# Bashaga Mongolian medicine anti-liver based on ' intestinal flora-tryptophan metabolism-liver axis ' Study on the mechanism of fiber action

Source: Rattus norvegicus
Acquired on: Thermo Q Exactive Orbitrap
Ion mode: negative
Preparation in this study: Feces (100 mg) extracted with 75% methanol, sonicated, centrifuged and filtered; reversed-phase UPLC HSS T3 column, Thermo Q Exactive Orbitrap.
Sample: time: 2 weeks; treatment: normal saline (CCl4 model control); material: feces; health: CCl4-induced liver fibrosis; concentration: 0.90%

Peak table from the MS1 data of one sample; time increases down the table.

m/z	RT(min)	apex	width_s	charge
434.053	6.74	2.5e5	6	-
539.216	6.74	2.4e5	9	-
489.215	6.74	2.3e5	9	-
536.207	6.74	2.2e5	6	-
532.213	6.74	2.1e5	6	-
637.141	6.74	2.1e5	9	-
543.169	6.74	1.8e5	9	-
537.215	6.74	1.7e5	11	-
123.901	6.74	1.5e5	163	-
409.343	6.74	1.4e5	9	-
126.880	6.74	1.1e5	13	-
521.348	6.74	1.1e5	13	-
158.846	6.74	9.5e4	13	-
561.256	6.74	8.9e4	9	-
135.894	6.74	6.0e4	15	-
116.929	6.74	3.8e4	48	-
467.300	6.74	3.7e4	15	-
515.359	6.77	2.1e5	11	-
616.305	6.77	1.8e5	9	-
626.333	6.77	1.4e5	9	-
612.330	6.77	1.1e5	15	-
179.841	6.77	1.1e5	11	-
487.306	6.77	1.1e5	13	-
551.305	6.77	8.9e4	15	-
356.047	6.77	8.8e4	22	-
177.844	6.77	8.7e4	11	-
188.861	6.77	7.1e4	24	-
190.858	6.77	5.4e4	15	-
637.431	6.77	4.2e4	48	-
565.373	6.77	3.2e4	21	-
329.233	6.77	3.0e4	24	-
623.453	6.77	3.0e4	19	-
425.246	6.81	3.7e5	6	-
550.111	6.81	3.3e5	6	-
277.181	6.81	2.5e5	9	-
311.223	6.81	1.9e5	13	-
910.616	6.81	1.7e5	6	-
193.815	6.81	1.7e5	108	-
104.927	6.81	1.7e5	189	-
532.177	6.81	1.3e5	6	-
357.228	6.81	8.7e4	17	-
328.052	6.81	5.7e4	19	-
950.580	6.81	5.0e4	13	-
128.009	6.85	4.3e5	158	-
293.212	6.85	2.5e5	13	1
699.380	6.85	2.5e5	6	-
440.019	6.85	1.3e5	9	-
438.022	6.85	1.2e5	11	-
504.309	6.85	1.1e5	9	-
554.301	6.85	9.4e4	9	-
383.243	6.85	8.8e4	15	-
385.223	6.85	7.3e4	19	-
445.296	6.85	6.1e4	9	-
363.254	6.85	5.9e4	17	-
487.343	6.88	1.7e5	11	1
196.906	6.88	8.4e4	17	-
519.333	6.88	5.9e4	17	-
464.278	6.88	5.4e4	9	-
448.315	6.88	3.9e4	15	-
337.877	6.88	3.4e4	17	-
420.841	6.88	3.4e4	19	-
185.925	6.88	3.4e4	26	-
189.931	6.88	3.2e4	17	-
263.866	6.88	3.0e4	52	-
471.312	6.92	5.0e5	15	1
309.207	6.92	3.7e5	13	1
422.268	6.92	2.5e5	13	1
373.205	6.92	2.4e5	9	-
479.374	6.92	8.4e4	30	-
596.212	6.92	6.7e4	11	-
325.854	6.92	6.6e4	20	-
214.891	6.92	4.0e4	65	-
278.853	6.92	3.6e4	15	-
129.055	6.92	3.5e4	19	-
276.868	6.95	5.3e4	22	-
191.931	6.95	4.1e4	24	-
163.913	6.95	4.1e4	17	-
210.949	6.95	4.0e4	19	-
205.923	6.95	4.0e4	20	-
621.436	6.95	3.6e4	19	-
171.865	6.95	3.4e4	11	-
220.834	6.95	3.3e4	9	-
476.776	6.95	3.1e4	15	-
184.914	6.95	2.6e4	17	-
473.327	6.99	4.7e5	9	1
457.333	6.99	2.5e5	13	-
415.282	6.99	1.9e5	9	-
601.246	6.99	1.9e5	7	-
392.263	6.99	1.7e5	7	-
215.868	6.99	1.7e5	20	-
521.294	6.99	1.3e5	11	1
501.322	6.99	9.8e4	13	-
525.289	6.99	9.4e4	9	1
370.839	6.99	5.2e4	17	-
184.902	6.99	5.0e4	30	-
404.846	6.99	3.7e4	11	-
204.863	6.99	3.6e4	11	-
268.825	6.99	3.5e4	13	-
203.844	6.99	3.2e4	19	-
344.865	6.99	3.2e4	17	-
469.295	6.99	3.1e4	9	-
296.851	6.99	3.1e4	13	-
289.796	6.99	3.0e4	15	-
537.380	6.99	2.9e4	15	-
295.228	7.03	4.1e5	11	-
484.274	7.03	2.4e5	9	-
489.323	7.03	1.9e5	11	-
127.869	7.03	1.7e5	22	-
237.149	7.03	1.3e5	11	-
647.361	7.03	1.1e5	9	-
609.214	7.03	1.0e5	19	-
441.301	7.03	9.8e4	11	-
353.849	7.03	7.1e4	22	-
222.913	7.03	6.9e4	50	-
342.844	7.03	6.2e4	24	-
326.830	7.03	4.1e4	17	-
142.875	7.03	3.8e4	17	-
269.906	7.03	3.8e4	13	-
203.855	7.03	3.7e4	9	-
411.881	7.03	3.6e4	13	-
424.783	7.03	3.4e4	17	-
341.836	7.03	3.3e4	17	-
583.327	7.03	3.2e4	13	-
187.928	7.03	3.1e4	22	-
231.882	7.03	3.1e4	11	-
265.851	7.03	3.0e4	13	-
445.332	7.03	3.0e4	17	-
567.390	7.03	2.9e4	22	-
299.259	7.06	2.8e5	13	-
257.819	7.06	2.5e5	193	-
481.263	7.06	2.3e5	11	-
482.252	7.06	2.1e5	9	1
112.984	7.06	2.1e5	173	-
537.325	7.06	2.0e5	11	-
232.858	7.06	1.5e5	22	-
251.846	7.06	1.4e5	20	-
423.296	7.06	9.5e4	7	-
325.184	7.06	9.3e4	132	-
459.312	7.06	9.1e4	24	-
471.332	7.06	8.2e4	7	-
437.270	7.06	6.1e4	11	-
275.906	7.06	5.4e4	28	-
306.816	7.06	4.9e4	35	-
261.875	7.06	4.5e4	11	-
594.266	7.06	4.0e4	13	-
228.904	7.06	3.3e4	13	-
491.302	7.06	2.9e4	26	-
144.872	7.06	2.8e4	15	-
242.895	7.06	2.5e4	24	-
209.948	7.10	2.5e5	72	-
188.932	7.10	1.1e5	120	-
577.276	7.10	7.9e4	19	-
457.296	7.10	6.5e4	9	-
287.798	7.10	5.0e4	17	-
241.793	7.10	4.4e4	9	-
244.884	7.10	3.6e4	15	-
492.771	7.10	3.4e4	17	-
512.334	7.10	3.4e4	9	-
290.854	7.10	3.1e4	13	-
337.862	7.10	2.9e4	15	-
433.332	7.14	4.3e5	13	1
461.327	7.14	3.0e5	13	1
341.270	7.14	6.2e4	13	-
163.003	7.14	3.4e4	30	-
100.952	7.14	3.4e4	19	-
625.247	7.17	3.9e5	7	-
277.145	7.17	2.6e5	9	-
144.942	7.17	1.2e5	115	-
169.887	7.17	7.6e4	11	-
328.052	7.17	7.3e4	11	-
625.468	7.17	3.6e4	15	-
158.846	7.17	2.7e4	9	-
523.274	7.17	2.7e4	22	-
216.872	7.17	2.6e4	22	-
255.232	7.21	4.8e5	9	-
569.193	7.21	4.6e5	9	-
620.190	7.21	3.8e5	9	-
595.185	7.21	3.3e5	9	-
698.133	7.21	2.9e5	7	-
542.174	7.21	2.3e5	7	-
637.181	7.21	2.2e5	9	-
588.253	7.21	2.1e5	7	-
550.209	7.21	2.0e5	7	-
510.237	7.21	1.9e5	7	-
582.235	7.21	1.8e5	7	-
598.208	7.21	1.7e5	7	-
593.206	7.21	1.6e5	7	-
715.123	7.21	1.1e5	7	-
699.381	7.21	1.1e5	17	1
632.187	7.21	1.1e5	13	-
605.243	7.21	1.1e5	7	-
356.047	7.21	1.0e5	9	-
592.195	7.21	9.9e4	9	-
132.899	7.21	4.1e4	13	-
332.174	7.21	3.9e4	31	-
535.364	7.21	3.4e4	37	-
144.864	7.21	3.2e4	19	-
148.969	7.21	3.1e4	13	-
191.928	7.21	2.9e4	48	-
196.910	7.21	2.1e4	28	-
